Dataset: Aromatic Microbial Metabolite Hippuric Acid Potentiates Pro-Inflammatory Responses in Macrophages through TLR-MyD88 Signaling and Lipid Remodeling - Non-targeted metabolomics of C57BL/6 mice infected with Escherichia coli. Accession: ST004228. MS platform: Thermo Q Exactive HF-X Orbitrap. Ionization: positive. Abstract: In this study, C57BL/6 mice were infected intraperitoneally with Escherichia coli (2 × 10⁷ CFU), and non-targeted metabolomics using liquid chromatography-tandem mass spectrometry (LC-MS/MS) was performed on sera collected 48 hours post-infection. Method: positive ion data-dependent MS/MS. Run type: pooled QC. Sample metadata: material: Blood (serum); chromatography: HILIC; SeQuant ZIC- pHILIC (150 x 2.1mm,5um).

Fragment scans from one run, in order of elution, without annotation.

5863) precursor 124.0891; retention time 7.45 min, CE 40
# mz;RelativeIntensity
77.0914;100.00
75.0758;64.11
124.0872;56.69

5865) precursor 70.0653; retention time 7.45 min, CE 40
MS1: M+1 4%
# mz;RelativeIntensity
70.0653;100.00
68.0497;1.90

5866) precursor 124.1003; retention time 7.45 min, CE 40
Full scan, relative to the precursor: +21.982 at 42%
# mz;RelativeIntensity
77.0915;100.00
75.0759;66.65

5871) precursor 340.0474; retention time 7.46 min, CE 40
# mz;RelativeIntensity
123.1215;100.00
84.4086;99.95
124.2925;91.34
162.4573;90.92
107.2312;90.07
127.4307;85.80
166.2525;82.68

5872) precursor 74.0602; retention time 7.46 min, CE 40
# mz;RelativeIntensity
74.0602;100.00
56.0498;1.71

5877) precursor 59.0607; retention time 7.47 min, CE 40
# mz;RelativeIntensity
59.0606;100.00

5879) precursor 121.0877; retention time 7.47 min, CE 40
# mz;RelativeIntensity
75.0757;100.00
74.0724;67.53
74.0786;12.55

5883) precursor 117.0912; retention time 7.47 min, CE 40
# mz;RelativeIntensity
71.0686;100.00
70.0653;30.25
72.0808;3.46

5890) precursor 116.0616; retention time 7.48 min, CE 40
# mz;RelativeIntensity
70.0653;100.00

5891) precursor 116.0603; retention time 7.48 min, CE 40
# mz;RelativeIntensity
70.0653;100.00

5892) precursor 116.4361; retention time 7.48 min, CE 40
# mz;RelativeIntensity
70.0653;100.00
71.0685;5.30
90.9680;3.52
77.9699;3.40

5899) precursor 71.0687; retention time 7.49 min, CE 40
# mz;RelativeIntensity
71.0686;100.00
69.0529;1.53

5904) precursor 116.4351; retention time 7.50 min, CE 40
# mz;RelativeIntensity
70.0653;100.00
71.0687;3.45

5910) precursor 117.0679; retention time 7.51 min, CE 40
# mz;RelativeIntensity
71.0686;100.00
70.0653;28.22

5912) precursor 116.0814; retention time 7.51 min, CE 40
# mz;RelativeIntensity
70.0653;100.00

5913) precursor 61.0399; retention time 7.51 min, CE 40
# mz;RelativeIntensity
61.0399;100.00

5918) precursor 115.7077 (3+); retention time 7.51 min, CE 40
# mz;RelativeIntensity
70.0653;100.00

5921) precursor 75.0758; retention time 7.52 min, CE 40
# mz;RelativeIntensity
75.0758;100.00
73.0601;1.59
58.0291;0.72

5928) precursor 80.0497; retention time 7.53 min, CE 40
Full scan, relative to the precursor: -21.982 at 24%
# mz;RelativeIntensity
80.0497;100.00
53.0389;1.56
70.0632;0.74

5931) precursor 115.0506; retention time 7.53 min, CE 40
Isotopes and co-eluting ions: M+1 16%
# mz;RelativeIntensity
70.0653;100.00

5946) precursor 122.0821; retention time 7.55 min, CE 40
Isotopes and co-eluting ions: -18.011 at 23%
# mz;RelativeIntensity
75.0758;100.00
122.0848;33.11

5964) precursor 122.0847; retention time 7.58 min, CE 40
# mz;RelativeIntensity
75.0758;100.00
122.0848;27.00
78.7469;4.94
66.4951;4.12
50.0975;3.94
68.4371;3.80

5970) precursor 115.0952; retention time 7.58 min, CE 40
# mz;RelativeIntensity
70.0653;100.00
115.0951;8.73

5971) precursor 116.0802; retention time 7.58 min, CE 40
# mz;RelativeIntensity
70.0653;100.00
88.9675;3.47

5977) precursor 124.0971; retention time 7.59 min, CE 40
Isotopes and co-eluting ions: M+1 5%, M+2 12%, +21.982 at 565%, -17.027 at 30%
# mz;RelativeIntensity
77.0913;100.00
75.0757;48.89
83.0603;28.00
109.9997;18.43

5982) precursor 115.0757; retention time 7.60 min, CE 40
# mz;RelativeIntensity
70.0654;100.00

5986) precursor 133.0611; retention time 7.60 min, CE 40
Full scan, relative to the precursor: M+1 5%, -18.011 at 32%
# mz;RelativeIntensity
105.0696;100.00
54.6924;88.83
103.8328;84.55

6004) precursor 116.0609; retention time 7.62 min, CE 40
# mz;RelativeIntensity
70.0654;100.00

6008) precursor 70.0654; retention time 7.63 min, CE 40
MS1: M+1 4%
# mz;RelativeIntensity
70.0654;100.00
68.0498;1.70

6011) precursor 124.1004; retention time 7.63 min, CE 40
# mz;RelativeIntensity
77.0915;100.00
62.0063;31.58
75.0757;24.29
83.0605;22.41
59.0680;17.61

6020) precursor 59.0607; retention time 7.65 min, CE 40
# mz;RelativeIntensity
59.0607;100.00
55.9117;0.55

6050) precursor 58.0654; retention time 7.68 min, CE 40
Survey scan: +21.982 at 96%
# mz;RelativeIntensity
58.0655;100.00

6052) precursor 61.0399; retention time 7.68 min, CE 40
# mz;RelativeIntensity
61.0400;100.00
61.0845;2.47

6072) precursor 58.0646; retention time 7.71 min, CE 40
# mz;RelativeIntensity
58.0654;100.00

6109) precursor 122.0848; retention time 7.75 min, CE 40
# mz;RelativeIntensity
75.0758;100.00
122.0845;34.11
104.0709;6.08
57.0337;3.93
81.9056;3.10

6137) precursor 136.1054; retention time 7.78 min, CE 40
# mz;RelativeIntensity
91.0545;100.00
119.0494;48.49
109.0110;6.04
107.0492;4.41
118.0653;4.24

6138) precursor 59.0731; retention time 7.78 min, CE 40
# mz;RelativeIntensity
59.0607;100.00
58.0653;1.98

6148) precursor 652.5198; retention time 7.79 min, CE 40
# mz;RelativeIntensity
616.1775;100.00
498.1489;71.88
543.1419;62.73
558.1686;53.78
483.1247;53.58
557.1577;51.20
499.1504;51.10
542.1396;47.57
497.1441;46.57
484.1298;44.07

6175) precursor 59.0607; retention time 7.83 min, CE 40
# mz;RelativeIntensity
59.0607;100.00
58.0655;1.52

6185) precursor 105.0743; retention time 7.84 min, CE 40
# mz;RelativeIntensity
95.0495;100.00
77.0385;31.84
79.0544;24.49
72.0569;17.43

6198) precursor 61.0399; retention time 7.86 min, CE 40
# mz;RelativeIntensity
61.0399;100.00
61.0845;2.09

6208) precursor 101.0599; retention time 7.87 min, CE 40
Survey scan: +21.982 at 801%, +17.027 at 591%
# mz;RelativeIntensity
55.0546;100.00
101.0603;38.13
59.0497;32.16
83.0494;27.79
59.0608;20.40
72.0810;15.13
57.0523;14.29

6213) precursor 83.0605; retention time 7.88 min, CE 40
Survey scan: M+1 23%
# mz;RelativeIntensity
83.0605;100.00
55.0545;17.77
65.6662;3.31
70.6805;3.30
70.6365;3.21
50.5981;3.09

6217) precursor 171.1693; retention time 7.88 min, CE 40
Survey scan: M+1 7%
# mz;RelativeIntensity
171.1693;100.00
103.0392;28.88
85.0286;8.73
111.1482;7.98
125.1074;1.91

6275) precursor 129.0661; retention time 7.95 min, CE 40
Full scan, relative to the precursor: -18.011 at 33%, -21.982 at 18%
# mz;RelativeIntensity
83.0606;100.00
129.0661;85.16
101.0701;22.20
100.0397;16.38
111.0558;10.58
84.0445;9.99
88.0394;8.22
100.0661;8.20
111.0814;6.59
59.0610;5.36

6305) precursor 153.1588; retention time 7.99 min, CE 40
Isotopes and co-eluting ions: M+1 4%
# mz;RelativeIntensity
153.1588;100.00
111.0814;0.88
107.0861;0.87
95.0490;0.77
93.0703;0.69
125.0962;0.68
125.0713;0.65
108.0442;0.58
97.0649;0.55

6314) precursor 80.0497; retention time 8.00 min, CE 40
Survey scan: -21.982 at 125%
# mz;RelativeIntensity
80.0497;100.00
53.0390;2.11
71.9140;0.70

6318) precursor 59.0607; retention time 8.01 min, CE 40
# mz;RelativeIntensity
59.0607;100.00

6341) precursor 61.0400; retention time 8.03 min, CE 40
# mz;RelativeIntensity
61.0400;100.00

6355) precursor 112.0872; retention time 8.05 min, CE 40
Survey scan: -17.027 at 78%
# mz;RelativeIntensity
95.0607;100.00
70.0654;93.13
71.0689;23.89
98.9067;15.63

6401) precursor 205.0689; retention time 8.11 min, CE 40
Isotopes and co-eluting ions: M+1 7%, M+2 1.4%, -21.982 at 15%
# mz;RelativeIntensity
86.0601;100.00
178.0502;92.19
189.0746;84.77
150.0264;82.03
147.0635;77.69
188.0919;73.29
74.0604;73.10
88.0216;40.14
146.0817;37.30
132.0655;36.74

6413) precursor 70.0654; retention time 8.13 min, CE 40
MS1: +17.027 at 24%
# mz;RelativeIntensity
70.0653;100.00
68.0497;1.50

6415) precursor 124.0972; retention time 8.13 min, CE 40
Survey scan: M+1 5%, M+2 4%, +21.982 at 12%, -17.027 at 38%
# mz;RelativeIntensity
96.0445;100.00
96.0522;61.89

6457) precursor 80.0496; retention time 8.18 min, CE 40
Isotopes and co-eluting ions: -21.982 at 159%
# mz;RelativeIntensity
80.0496;100.00
53.0389;2.49

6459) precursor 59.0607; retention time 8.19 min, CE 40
# mz;RelativeIntensity
59.0607;100.00

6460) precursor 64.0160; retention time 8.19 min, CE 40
# mz;RelativeIntensity
59.9457;100.00
58.7955;98.34
55.8376;96.29
62.4060;94.04
56.8583;92.87
51.5147;91.16
58.4389;90.77
55.0165;90.62
51.9405;90.14
51.7949;87.40

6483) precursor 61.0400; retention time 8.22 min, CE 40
# mz;RelativeIntensity
61.0399;100.00

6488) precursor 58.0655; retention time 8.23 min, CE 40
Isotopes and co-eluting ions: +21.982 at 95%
# mz;RelativeIntensity
58.0655;100.00

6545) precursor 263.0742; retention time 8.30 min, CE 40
# mz;RelativeIntensity
263.0746;100.00
223.0453;1.98
167.2982;1.87
55.6760;1.69

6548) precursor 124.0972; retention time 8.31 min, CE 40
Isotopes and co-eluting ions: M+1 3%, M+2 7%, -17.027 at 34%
# mz;RelativeIntensity
83.0603;100.00
96.0452;92.13

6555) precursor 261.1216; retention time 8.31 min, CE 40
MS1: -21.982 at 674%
# mz;RelativeIntensity
261.1212;100.00
215.1543;7.03
91.0545;3.25
141.0112;2.94
110.0610;2.82

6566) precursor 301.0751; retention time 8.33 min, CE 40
# mz;RelativeIntensity
301.0748;100.00
212.0949;61.52
248.0275;37.23
140.0059;30.57
260.2655;29.49

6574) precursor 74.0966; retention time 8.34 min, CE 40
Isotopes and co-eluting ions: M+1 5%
# mz;RelativeIntensity
74.0966;100.00
56.0499;2.02

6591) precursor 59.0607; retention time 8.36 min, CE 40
# mz;RelativeIntensity
59.0607;100.00

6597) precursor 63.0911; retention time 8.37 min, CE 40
# mz;RelativeIntensity
63.0911;100.00

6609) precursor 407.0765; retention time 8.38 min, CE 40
# mz;RelativeIntensity
407.0779;100.00
61.7295;5.20
59.6025;5.03
51.9936;4.99

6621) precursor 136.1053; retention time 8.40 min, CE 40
# mz;RelativeIntensity
109.0109;100.00
91.0546;86.86
119.0493;39.52
91.1253;13.87

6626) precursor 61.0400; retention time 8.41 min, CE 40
# mz;RelativeIntensity
61.0399;100.00
58.9522;1.45

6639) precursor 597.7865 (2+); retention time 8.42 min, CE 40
# mz;RelativeIntensity
84.0809;100.00
129.1025;97.27
118.0866;67.48
120.0810;62.99
175.1082;54.93
690.3475;25.68
86.0967;24.08
505.2255;20.98
84.0445;17.09
289.1517;15.67

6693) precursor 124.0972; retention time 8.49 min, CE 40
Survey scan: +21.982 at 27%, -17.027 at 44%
# mz;RelativeIntensity
78.0673;100.00
60.0570;56.87
83.0607;38.42

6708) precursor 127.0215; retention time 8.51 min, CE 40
# mz;RelativeIntensity
127.0250;100.00
109.0159;51.42
69.0336;19.20
109.0284;18.08
81.0335;14.69
110.0075;13.26

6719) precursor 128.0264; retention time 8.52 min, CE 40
# mz;RelativeIntensity
110.0075;100.00
110.0158;12.56
108.0116;7.39
82.0652;7.12

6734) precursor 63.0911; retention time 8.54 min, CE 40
# mz;RelativeIntensity
63.0911;100.00

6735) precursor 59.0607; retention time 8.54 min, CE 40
# mz;RelativeIntensity
59.0607;100.00
57.9370;0.69

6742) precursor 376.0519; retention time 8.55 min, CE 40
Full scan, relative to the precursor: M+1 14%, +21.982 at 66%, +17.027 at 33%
# mz;RelativeIntensity
126.0222;100.00
251.0373;12.99
108.0118;7.68

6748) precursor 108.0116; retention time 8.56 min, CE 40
# mz;RelativeIntensity
80.0494;100.00
108.0112;59.62
93.0575;55.34

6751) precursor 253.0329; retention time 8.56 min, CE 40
# mz;RelativeIntensity
126.0222;100.00
128.0178;82.13
98.9844;11.52
108.0114;9.52
110.0075;6.96
197.1178;4.23

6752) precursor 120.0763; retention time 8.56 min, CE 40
# mz;RelativeIntensity
74.0602;100.00
56.0498;59.28
102.0551;26.90
56.6188;7.90
64.7000;7.56

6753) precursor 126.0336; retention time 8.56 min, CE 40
# mz;RelativeIntensity
108.0116;100.00
108.9957;4.73

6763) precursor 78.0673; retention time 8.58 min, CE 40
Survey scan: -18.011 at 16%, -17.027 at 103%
# mz;RelativeIntensity
78.0673;100.00
60.0568;93.26
60.0438;47.66

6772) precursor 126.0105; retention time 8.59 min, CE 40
# mz;RelativeIntensity
108.0114;100.00
89.4028;7.53

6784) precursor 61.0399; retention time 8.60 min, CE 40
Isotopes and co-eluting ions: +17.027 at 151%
# mz;RelativeIntensity
61.0399;100.00
50.1424;1.71

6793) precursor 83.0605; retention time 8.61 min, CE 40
# mz;RelativeIntensity
83.0605;100.00
55.0546;22.34

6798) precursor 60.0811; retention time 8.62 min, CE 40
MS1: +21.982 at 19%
# mz;RelativeIntensity
60.0811;100.00
60.0569;15.99
60.0448;14.93

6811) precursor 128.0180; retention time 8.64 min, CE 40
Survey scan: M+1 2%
# mz;RelativeIntensity
128.0177;100.00
110.0077;47.22
69.0374;5.14

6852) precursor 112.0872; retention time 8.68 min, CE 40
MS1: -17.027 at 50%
# mz;RelativeIntensity
95.0608;100.00
70.0654;38.81
71.0686;36.86
112.0883;34.06

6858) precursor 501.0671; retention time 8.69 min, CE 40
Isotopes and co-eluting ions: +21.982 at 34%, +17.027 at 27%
# mz;RelativeIntensity
126.0223;100.00
251.0372;41.41
108.0116;5.00

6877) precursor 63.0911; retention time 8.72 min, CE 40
# mz;RelativeIntensity
63.0911;100.00

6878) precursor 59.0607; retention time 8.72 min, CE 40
# mz;RelativeIntensity
59.0607;100.00

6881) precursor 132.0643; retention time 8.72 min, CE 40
# mz;RelativeIntensity
90.0552;100.00
86.0602;10.75
87.0553;3.76

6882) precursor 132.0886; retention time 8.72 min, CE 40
# mz;RelativeIntensity
90.0552;100.00
86.0603;8.84
68.0499;3.70

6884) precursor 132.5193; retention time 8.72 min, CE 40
# mz;RelativeIntensity
90.0552;100.00
86.0600;9.67
70.9103;6.61

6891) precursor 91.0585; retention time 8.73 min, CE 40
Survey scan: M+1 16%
# mz;RelativeIntensity
65.0388;100.00
58.9877;7.92
66.0862;6.98
50.9071;6.29

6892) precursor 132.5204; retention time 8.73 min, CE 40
# mz;RelativeIntensity
90.0551;100.00
129.9261;8.54
101.0279;7.57

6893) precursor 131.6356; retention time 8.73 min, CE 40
# mz;RelativeIntensity
90.0551;100.00
86.0601;4.98
87.0551;3.97

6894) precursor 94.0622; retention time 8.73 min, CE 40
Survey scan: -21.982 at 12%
# mz;RelativeIntensity
94.0654;100.00
53.0388;3.34
77.8013;2.96

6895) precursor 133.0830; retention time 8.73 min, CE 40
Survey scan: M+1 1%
# mz;RelativeIntensity
91.0584;100.00
133.0812;92.04
90.0551;50.34
87.0636;9.36
88.0587;4.72

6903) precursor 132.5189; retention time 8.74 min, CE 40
# mz;RelativeIntensity
90.0552;100.00
91.0583;8.29
86.0600;6.67

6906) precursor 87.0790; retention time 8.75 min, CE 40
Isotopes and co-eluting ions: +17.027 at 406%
# mz;RelativeIntensity
69.0529;100.00
70.0654;37.60
59.0688;26.53

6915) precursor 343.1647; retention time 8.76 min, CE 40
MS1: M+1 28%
# mz;RelativeIntensity
212.0954;100.00
132.0770;34.33
90.0552;8.31
90.0915;4.96
123.0112;4.63
343.1648;3.96

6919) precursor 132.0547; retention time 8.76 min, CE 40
# mz;RelativeIntensity
90.0552;100.00
87.0552;4.98
86.0600;3.48

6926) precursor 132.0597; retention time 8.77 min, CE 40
# mz;RelativeIntensity
90.0552;100.00
87.0555;3.59
114.0666;3.22

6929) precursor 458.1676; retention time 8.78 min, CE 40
# mz;RelativeIntensity
90.0552;100.00

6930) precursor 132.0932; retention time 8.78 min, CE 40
# mz;RelativeIntensity
90.0551;100.00
87.0555;4.34

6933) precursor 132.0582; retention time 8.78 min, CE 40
# mz;RelativeIntensity
90.0552;100.00
87.0555;3.62
114.0661;3.16

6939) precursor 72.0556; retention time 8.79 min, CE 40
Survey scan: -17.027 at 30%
# mz;RelativeIntensity
55.0545;100.00
57.0576;44.35
70.0652;16.28

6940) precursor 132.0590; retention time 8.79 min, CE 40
# mz;RelativeIntensity
90.0552;100.00
87.0556;4.14

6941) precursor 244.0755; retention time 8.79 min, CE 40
# mz;RelativeIntensity
203.0530;100.00
141.0120;25.07
244.0754;19.63
185.0621;11.41
58.0654;6.21
60.0810;4.76
59.0731;4.39

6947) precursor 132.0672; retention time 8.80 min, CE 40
# mz;RelativeIntensity
90.0552;100.00
87.0554;3.79

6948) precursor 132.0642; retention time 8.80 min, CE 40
# mz;RelativeIntensity
90.0552;100.00

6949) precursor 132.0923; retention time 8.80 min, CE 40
# mz;RelativeIntensity
90.0552;100.00
87.0555;3.78

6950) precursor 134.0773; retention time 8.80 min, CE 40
# mz;RelativeIntensity
92.0594;100.00
91.0586;16.19
87.0553;4.00

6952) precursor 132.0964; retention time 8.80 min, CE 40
# mz;RelativeIntensity
90.0552;100.00
87.0554;4.06

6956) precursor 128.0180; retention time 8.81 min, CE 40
# mz;RelativeIntensity
128.0179;100.00
110.0072;44.24
83.0606;19.76
82.0653;16.78
110.0150;7.06

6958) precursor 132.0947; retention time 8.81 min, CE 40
# mz;RelativeIntensity
90.0552;100.00
114.0662;3.41
87.0553;3.05

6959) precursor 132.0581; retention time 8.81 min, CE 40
# mz;RelativeIntensity
90.0551;100.00
87.0556;3.70

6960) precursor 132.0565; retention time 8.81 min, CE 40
# mz;RelativeIntensity
90.0552;100.00
87.0555;3.93

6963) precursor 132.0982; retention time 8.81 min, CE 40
# mz;RelativeIntensity
90.0552;100.00
87.0555;4.11
